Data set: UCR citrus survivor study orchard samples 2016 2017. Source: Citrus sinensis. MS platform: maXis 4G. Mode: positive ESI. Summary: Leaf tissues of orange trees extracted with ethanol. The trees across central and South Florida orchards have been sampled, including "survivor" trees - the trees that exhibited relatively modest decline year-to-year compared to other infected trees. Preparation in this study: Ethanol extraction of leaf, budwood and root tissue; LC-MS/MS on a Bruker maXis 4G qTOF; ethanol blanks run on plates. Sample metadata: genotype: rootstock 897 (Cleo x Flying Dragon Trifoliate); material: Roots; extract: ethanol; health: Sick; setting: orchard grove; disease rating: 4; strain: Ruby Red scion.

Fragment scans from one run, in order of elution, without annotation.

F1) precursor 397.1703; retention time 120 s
mass 95.9057; i 9
mass 105.0342; i 8
mass 117.0934; i 12
mass 149.1186; i 100
mass 164.0849; i 9
mass 235.0676; i 9
mass 337.1026; i 10
mass 342.0983; i 9
mass 342.1616; i 10
mass 380.0974; i 10

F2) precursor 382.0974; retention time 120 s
mass 191.0369; i 7
mass 203.0357; i 5
mass 215.0748; i 4
mass 219.0650; i 100
mass 220.0714; i 9
mass 243.0646; i 5
mass 261.0738; i 40
mass 262.0835; i 5
mass 336.0933; i 4
mass 382.0986; i 21

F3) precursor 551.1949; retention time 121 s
mass 115.9582; i 19
mass 133.9692; i 26
mass 151.9810; i 26
mass 171.0961; i 19
mass 389.1587; i 21
mass 395.4813; i 19
mass 507.2091; i 56
mass 508.1957; i 18
mass 526.9933; i 82
mass 551.1971; i 100

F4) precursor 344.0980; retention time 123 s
mass 133.9293; i 22
mass 134.0578; i 100
mass 163.0795; i 31
mass 164.0788; i 22
mass 234.9869; i 14
mass 241.0512; i 17
mass 300.0909; i 13
mass 308.0414; i 14
mass 327.2010; i 15
mass 342.0935; i 17

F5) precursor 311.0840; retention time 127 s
mass 193.0486; i 100
mass 194.0531; i 14
mass 219.0238; i 8
mass 237.0296; i 15
mass 246.0715; i 9
mass 273.0299; i 7
mass 279.0608; i 10
mass 288.0704; i 50
mass 291.0377; i 14
mass 309.0326; i 8

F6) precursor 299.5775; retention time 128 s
mass 115.0546; i 9
mass 156.9658; i 9
mass 193.0499; i 100
mass 259.0845; i 15
mass 276.8951; i 10
mass 279.0583; i 13
mass 280.1959; i 9
mass 288.0634; i 18
mass 290.0127; i 13
mass 291.0398; i 10

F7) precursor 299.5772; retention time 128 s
mass 159.1132; i 14
mass 163.0385; i 15
mass 171.0310; i 13
mass 193.0500; i 100
mass 227.0340; i 17
mass 232.0547; i 15
mass 248.0397; i 15
mass 263.0305; i 14
mass 286.9737; i 17
mass 291.0338; i 19

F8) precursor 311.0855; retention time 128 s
mass 161.0121; i 19
mass 161.1771; i 11
mass 177.0293; i 10
mass 185.0145; i 17
mass 190.9901; i 11
mass 193.0484; i 100
mass 194.0563; i 13
mass 210.9196; i 10
mass 288.0718; i 73
mass 300.0883; i 22

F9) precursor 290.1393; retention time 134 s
mass 149.0472; i 13
mass 160.0770; i 17
mass 176.0324; i 15
mass 204.0713; i 17
mass 218.0795; i 41
mass 229.0707; i 19
mass 240.1094; i 17
mass 242.0835; i 27
mass 272.1296; i 69
mass 290.1371; i 100

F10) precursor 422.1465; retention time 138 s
mass 134.0595; i 100
mass 188.0334; i 5
mass 188.0691; i 12
mass 242.1154; i 27
mass 256.0950; i 5
mass 258.1136; i 7
mass 260.0912; i 53
mass 260.1275; i 22
mass 261.0933; i 8
mass 420.1305; i 22

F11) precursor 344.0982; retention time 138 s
mass 91.0542; i 4
mass 116.0476; i 3
mass 132.0351; i 3
mass 134.0595; i 100
mass 135.0645; i 17
mass 163.0744; i 3
mass 239.0815; i 4
mass 267.0619; i 3
mass 323.0868; i 4
mass 326.0111; i 3

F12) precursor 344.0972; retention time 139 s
mass 106.0670; i 7
mass 134.0599; i 100
mass 135.0646; i 21
mass 163.0759; i 20
mass 201.0692; i 5
mass 216.0339; i 5
mass 221.9475; i 6
mass 282.9341; i 5
mass 307.1528; i 5
mass 344.1000; i 21

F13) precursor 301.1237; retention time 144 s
mass 134.0701; i 8
mass 147.0286; i 11
mass 158.9941; i 10
mass 163.0384; i 10
mass 175.0935; i 7
mass 229.1020; i 35
mass 250.0671; i 7
mass 267.0186; i 7
mass 280.0678; i 9
mass 301.1250; i 100

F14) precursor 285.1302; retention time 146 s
mass 161.0698; i 8
mass 177.0088; i 6
mass 219.0324; i 8
mass 227.0578; i 6
mass 233.0766; i 6
mass 259.0944; i 5
mass 266.0034; i 6
mass 269.0399; i 5
mass 283.2880; i 12
mass 285.1314; i 100

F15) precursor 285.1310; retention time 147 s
mass 179.1434; i 5
mass 202.0466; i 6
mass 220.0449; i 5
mass 227.0947; i 4
mass 243.0731; i 8
mass 250.9814; i 4
mass 263.9794; i 5
mass 264.0451; i 5
mass 265.0644; i 12
mass 285.1313; i 100

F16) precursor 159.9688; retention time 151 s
mass 81.0719; i 81
mass 99.0476; i 50
mass 114.9702; i 35
mass 115.0552; i 67
mass 117.0527; i 96
mass 135.9659; i 50
mass 141.9565; i 90
mass 146.0597; i 44
mass 146.9598; i 100
mass 153.9538; i 44

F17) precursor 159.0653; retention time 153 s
mass 97.9693; i 16
mass 106.9917; i 9
mass 112.0334; i 7
mass 116.9655; i 6
mass 117.0533; i 6
mass 125.0006; i 13
mass 141.9675; i 8
mass 146.9587; i 9
mass 153.9598; i 16
mass 159.0680; i 100

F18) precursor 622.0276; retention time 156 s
mass 207.0636; i 7
mass 234.1146; i 12
mass 235.1223; i 6
mass 245.9286; i 7
mass 393.9809; i 6
mass 455.9793; i 7
mass 540.0006; i 8
mass 558.0164; i 7
mass 619.2396; i 10
mass 622.0319; i 100

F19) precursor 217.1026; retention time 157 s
mass 121.0640; i 100
mass 134.0405; i 9
mass 134.0609; i 95
mass 135.0636; i 15
mass 135.0844; i 9
mass 153.9249; i 10
mass 175.9599; i 9
mass 201.1473; i 9
mass 204.0612; i 11
mass 217.1000; i 53

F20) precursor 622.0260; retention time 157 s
mass 175.0403; i 12
mass 207.0661; i 82
mass 208.0676; i 5
mass 232.9284; i 6
mass 351.1146; i 6
mass 369.1160; i 28
mass 393.9779; i 6
mass 455.9964; i 5
mass 540.0027; i 9
mass 622.0274; i 100

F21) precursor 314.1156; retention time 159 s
mass 105.0323; i 10
mass 119.0827; i 13
mass 149.0599; i 100
mass 150.0622; i 8
mass 195.0289; i 8
mass 229.0767; i 9
mass 230.1618; i 10
mass 243.0767; i 13
mass 283.0553; i 10
mass 287.0667; i 10

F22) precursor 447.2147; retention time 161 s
mass 116.0501; i 5
mass 121.0648; i 17
mass 122.0677; i 3
mass 134.0594; i 100
mass 135.0640; i 12
mass 152.1079; i 13
mass 248.1002; i 3
mass 296.1088; i 5
mass 386.9031; i 3
mass 447.2124; i 95

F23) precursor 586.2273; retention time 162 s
mass 119.0471; i 12
mass 133.0980; i 13
mass 147.0452; i 10
mass 175.0426; i 14
mass 200.1025; i 11
mass 207.0638; i 34
mass 218.1189; i 26
mass 380.1693; i 75
mass 381.1762; i 10
mass 586.2265; i 100

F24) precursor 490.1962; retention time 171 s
mass 147.0434; i 21
mass 163.0763; i 8
mass 175.0405; i 23
mass 207.0257; i 10
mass 207.0638; i 100
mass 208.0694; i 15
mass 337.1106; i 11
mass 351.1082; i 7
mass 369.1165; i 12
mass 370.1236; i 10

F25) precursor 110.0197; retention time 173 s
mass 78.0006; i 11
mass 81.1032; i 14
mass 86.0082; i 13
mass 87.0055; i 56
mass 87.9935; i 11
mass 88.0028; i 15
mass 96.0102; i 100
mass 96.9853; i 19
mass 99.0171; i 22
mass 105.0148; i 14

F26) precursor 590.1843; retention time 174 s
mass 177.0549; i 7
mass 207.0570; i 51
mass 208.0564; i 10
mass 222.0772; i 100
mass 223.0819; i 13
mass 351.0794; i 7
mass 359.0482; i 6
mass 384.1293; i 6
mass 588.2094; i 7
mass 590.1896; i 47

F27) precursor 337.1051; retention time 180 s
mass 90.0974; i 4
mass 169.0292; i 3
mass 171.0999; i 3
mass 202.9949; i 7
mass 227.1442; i 3
mass 252.9697; i 4
mass 270.9202; i 6
mass 290.8273; i 4
mass 317.0307; i 4
mass 337.1023; i 100

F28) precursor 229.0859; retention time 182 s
mass 155.0864; i 8
mass 159.0465; i 7
mass 175.0382; i 10
mass 176.0449; i 7
mass 186.9561; i 6
mass 187.0345; i 9
mass 189.0553; i 15
mass 201.0644; i 7
mass 213.0562; i 7
mass 229.0881; i 100

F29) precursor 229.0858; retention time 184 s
mass 81.0717; i 9
mass 128.9516; i 9
mass 175.0426; i 13
mass 186.9620; i 8
mass 196.1311; i 9
mass 197.0596; i 9
mass 209.0711; i 10
mass 211.0503; i 8
mass 211.0734; i 9
mass 229.0837; i 100

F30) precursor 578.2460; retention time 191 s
mass 85.0269; i 11
mass 127.0378; i 13
mass 133.1020; i 100
mass 221.1275; i 7
mass 249.0613; i 15
mass 337.1055; i 13
mass 345.1494; i 7
mass 436.1173; i 8
mass 539.2077; i 7
mass 578.2488; i 17

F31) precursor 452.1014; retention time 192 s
mass 189.0465; i 13
mass 203.0683; i 82
mass 208.0307; i 15
mass 226.1183; i 19
mass 245.0814; i 32
mass 273.0629; i 81
mass 288.0843; i 100
mass 289.0891; i 29
mass 342.1506; i 15
mass 450.1377; i 43

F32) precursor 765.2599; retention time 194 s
mass 207.0701; i 7
mass 397.1634; i 7
mass 465.1979; i 8
mass 483.2063; i 16
mass 484.2122; i 9
mass 581.1777; i 8
mass 701.2148; i 100
mass 702.2140; i 24
mass 703.2245; i 8
mass 719.2299; i 17

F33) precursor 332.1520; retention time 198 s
mass 149.0595; i 100
mass 150.0630; i 7
mass 256.0627; i 10
mass 272.0552; i 10
mass 299.0324; i 8
mass 300.0515; i 23
mass 314.0689; i 7
mass 315.0725; i 30
mass 316.0824; i 10
mass 330.0993; i 55

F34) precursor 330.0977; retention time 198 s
mass 149.0602; i 75
mass 179.1068; i 14
mass 219.0198; i 11
mass 223.0121; i 10
mass 263.9068; i 11
mass 300.0540; i 22
mass 314.0717; i 18
mass 315.0721; i 31
mass 315.1206; i 12
mass 330.0943; i 100

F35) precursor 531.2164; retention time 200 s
mass 148.1131; i 4
mass 160.1132; i 6
mass 165.1145; i 3
mass 192.1385; i 14
mass 206.1173; i 12
mass 207.0656; i 3
mass 220.1353; i 16
mass 266.1389; i 100
mass 267.1414; i 14
mass 288.1202; i 7

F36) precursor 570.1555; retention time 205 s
mass 131.0471; i 27
mass 177.0328; i 23
mass 180.0482; i 24
mass 226.0526; i 32
mass 227.0597; i 21
mass 275.0530; i 51
mass 404.0953; i 100
mass 406.0891; i 22
mass 552.1403; i 45
mass 553.1523; i 20

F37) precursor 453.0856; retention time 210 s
mass 127.0566; i 2
mass 147.0427; i 3
mass 175.0399; i 15
mass 187.0378; i 9
mass 203.0708; i 100
mass 204.0779; i 12
mass 227.0693; i 3
mass 245.0811; i 53
mass 246.0840; i 7
mass 390.1681; i 2

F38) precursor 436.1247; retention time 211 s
mass 105.0350; i 15
mass 123.0495; i 8
mass 261.1108; i 9
mass 274.0703; i 100
mass 275.0763; i 8
mass 276.0769; i 9
mass 310.0658; i 8
mass 362.0964; i 8
mass 369.1471; i 10
mass 436.1211; i 94

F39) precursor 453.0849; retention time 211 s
mass 175.0387; i 14
mass 176.0412; i 7
mass 187.0479; i 4
mass 203.0715; i 100
mass 204.0756; i 14
mass 245.0823; i 46
mass 276.0283; i 5
mass 288.0667; i 5
mass 288.0948; i 6
mass 324.9076; i 4

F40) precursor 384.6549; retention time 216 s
mass 136.0795; i 6
mass 172.0154; i 6
mass 267.1192; i 6
mass 269.0757; i 7
mass 279.1051; i 6
mass 294.0458; i 6
mass 300.0288; i 7
mass 363.1447; i 33
mass 375.6549; i 18
mass 384.6561; i 100

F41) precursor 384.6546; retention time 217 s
mass 122.0955; i 6
mass 169.0567; i 7
mass 223.0143; i 7
mass 237.1469; i 6
mass 264.0859; i 8
mass 348.6501; i 9
mass 350.0813; i 7
mass 362.1531; i 9
mass 363.1554; i 9
mass 384.6570; i 100

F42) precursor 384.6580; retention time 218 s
mass 95.0471; i 19
mass 105.0377; i 14
mass 235.9551; i 15
mass 282.1491; i 14
mass 291.0158; i 14
mass 325.0024; i 14
mass 344.6649; i 22
mass 354.1395; i 16
mass 362.1624; i 15
mass 384.6541; i 100

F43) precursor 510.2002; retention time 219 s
mass 174.0590; i 21
mass 176.0686; i 100
mass 188.0631; i 21
mass 189.0567; i 25
mass 244.1323; i 60
mass 245.1364; i 17
mass 261.1123; i 59
mass 262.1633; i 25
mass 301.9748; i 27
mass 494.1364; i 18

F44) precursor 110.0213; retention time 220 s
mass 87.0057; i 67
mass 96.0100; i 31
mass 96.5096; i 6
mass 96.6510; i 3
mass 98.5125; i 100
mass 98.7775; i 3
mass 99.5125; i 7
mass 105.9353; i 5
mass 107.5155; i 33
mass 108.5139; i 6

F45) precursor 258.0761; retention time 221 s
mass 147.1179; i 4
mass 159.0677; i 5
mass 186.0582; i 6
mass 187.0618; i 6
mass 215.0600; i 8
mass 216.0655; i 8
mass 229.0525; i 11
mass 241.0865; i 4
mass 243.0535; i 16
mass 258.0784; i 100

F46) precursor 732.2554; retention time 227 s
mass 321.2153; i 26
mass 437.1903; i 34
mass 457.1900; i 100
mass 458.1903; i 28
mass 481.1963; i 47
mass 499.1993; i 75
mass 525.1793; i 36
mass 663.2347; i 91
mass 681.2569; i 46
mass 691.2420; i 47

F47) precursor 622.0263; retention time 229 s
mass 289.9401; i 7
mass 337.1036; i 9
mass 413.9764; i 6
mass 441.2368; i 10
mass 469.2220; i 9
mass 487.2328; i 18
mass 547.2454; i 8
mass 548.2550; i 6
mass 558.0105; i 6
mass 622.0274; i 100

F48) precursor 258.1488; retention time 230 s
mass 183.0658; i 29
mass 184.0758; i 22
mass 197.0815; i 24
mass 210.0907; i 15
mass 211.1031; i 20
mass 226.1209; i 100
mass 229.0521; i 16
mass 243.0470; i 20
mass 244.0657; i 15
mass 258.1468; i 60

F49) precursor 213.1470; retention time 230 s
mass 84.9596; i 21
mass 88.9533; i 8
mass 98.9892; i 10
mass 125.9940; i 7
mass 128.1075; i 7
mass 145.0307; i 6
mass 162.0155; i 12
mass 194.9795; i 12
mass 195.1250; i 18
mass 213.1465; i 100

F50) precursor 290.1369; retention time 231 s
mass 130.0643; i 28
mass 168.0747; i 11
mass 203.0714; i 20
mass 213.1429; i 11
mass 230.0369; i 11
mass 233.1092; i 26
mass 245.0808; i 100
mass 249.1073; i 11
mass 273.0658; i 20
mass 288.1536; i 18

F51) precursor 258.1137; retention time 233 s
mass 142.0668; i 34
mass 171.0544; i 39
mass 185.9324; i 46
mass 203.0751; i 62
mass 204.0612; i 35
mass 214.0505; i 58
mass 215.0634; i 100
mass 216.0628; i 51
mass 229.0548; i 63
mass 241.0804; i 56

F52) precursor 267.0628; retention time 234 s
mass 105.0352; i 4
mass 195.0175; i 3
mass 200.0347; i 4
mass 201.0545; i 4
mass 207.2097; i 3
mass 213.0014; i 3
mass 215.0555; i 5
mass 263.9664; i 3
mass 265.1619; i 2
mass 267.0659; i 100

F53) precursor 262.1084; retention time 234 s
mass 177.0515; i 6
mass 187.0416; i 8
mass 203.0715; i 33
mass 204.0719; i 21
mass 212.0466; i 7
mass 227.0714; i 6
mass 229.0877; i 6
mass 230.0613; i 9
mass 245.0818; i 100
mass 246.0844; i 22

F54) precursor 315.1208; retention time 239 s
mass 105.0327; i 9
mass 149.0600; i 100
mass 150.0650; i 19
mass 201.0490; i 9
mass 243.0552; i 9
mass 243.1066; i 11
mass 253.0371; i 8
mass 282.1522; i 13
mass 286.1111; i 10
mass 297.2534; i 9

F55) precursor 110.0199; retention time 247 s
mass 77.9865; i 18
mass 86.0055; i 16
mass 87.0037; i 100
mass 95.0132; i 30
mass 96.0090; i 42
mass 99.0140; i 50
mass 99.9444; i 19
mass 103.0208; i 19
mass 110.0209; i 17

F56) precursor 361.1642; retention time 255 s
mass 105.0313; i 8
mass 145.0157; i 7
mass 158.9973; i 8
mass 163.0788; i 7
mass 188.0764; i 10
mass 244.9062; i 7
mass 287.0961; i 9
mass 329.1351; i 9
mass 330.1458; i 7
mass 361.1657; i 100

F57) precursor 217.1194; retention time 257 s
mass 136.9309; i 9
mass 144.9938; i 10
mass 158.9314; i 6
mass 169.9483; i 7
mass 178.1243; i 8
mass 197.0220; i 10
mass 211.0089; i 6
mass 217.1226; i 100

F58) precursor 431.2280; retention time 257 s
mass 111.0442; i 16
mass 147.1138; i 13
mass 245.1345; i 17
mass 275.0941; i 14
mass 290.9832; i 10
mass 330.9152; i 10
mass 333.9966; i 11
mass 362.0581; i 12
mass 373.1865; i 11
mass 431.2302; i 100

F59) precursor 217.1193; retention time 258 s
mass 116.9946; i 6
mass 148.9935; i 9
mass 159.1248; i 7
mass 175.1495; i 5
mass 177.0403; i 6
mass 184.0333; i 10
mass 193.0016; i 10
mass 197.0107; i 5
mass 215.0160; i 7
mass 217.1185; i 100

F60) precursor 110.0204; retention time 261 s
mass 78.0012; i 20
mass 80.9933; i 11
mass 86.0040; i 19
mass 87.0038; i 100
mass 89.0146; i 22
mass 96.0100; i 44
mass 99.9477; i 12
mass 105.0154; i 19
mass 110.0216; i 22
